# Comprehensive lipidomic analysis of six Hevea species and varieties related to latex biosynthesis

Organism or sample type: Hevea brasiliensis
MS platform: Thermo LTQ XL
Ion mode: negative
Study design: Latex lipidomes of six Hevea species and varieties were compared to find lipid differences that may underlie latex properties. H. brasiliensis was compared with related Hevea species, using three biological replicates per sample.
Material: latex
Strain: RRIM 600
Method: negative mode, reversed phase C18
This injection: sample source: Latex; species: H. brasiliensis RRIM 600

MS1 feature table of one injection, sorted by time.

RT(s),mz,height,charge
1130,517.1,3.3e3,-
1130,638.2,2.5e3,-
1134,699.5,5.6e4,1
1134,767.5,1.0e4,-
1134,797.5,3.7e3,-
1134,757.5,3.4e3,-
1138,882.2,3.5e3,-
1138,819.4,3.0e3,-
1142,784.5,4.9e3,-
1144,831.6,2.8e3,-
1148,814.6,5.2e3,-
1159,425.1,4.1e3,-
1163,642.1,2.2e3,-
1165,729.2,1.8e3,-
1170,791.2,3.5e3,-
1177,991.7,1.4e4,1
1177,667.5,3.9e3,-
1188,485.3,4.1e3,-
1191,701.5,4.3e4,1
1191,1129.3,7.5e3,-
1191,769.5,6.9e3,1
1191,860.6,4.3e3,-
1199,786.5,4.2e3,-
1209,697.5,2.5e3,-
1215,993.7,6.0e3,1
1225,249.1,1.6e4,-
1229,789.2,2.0e4,-
1229,501.1,1.1e4,-
1233,874.7,4.6e3,-
1237,700.5,2.1e3,-
1244,485.3,5.7e3,-
1248,695.5,4.3e3,-
1257,594.2,5.2e3,-
1257,503.1,2.5e3,-
1262,1106.1,3.2e3,-
1266,888.7,1.6e4,-
1266,878.6,1.1e4,1
1266,905.7,8.6e3,1
1274,995.7,5.2e3,-
1274,250.2,2.8e3,-
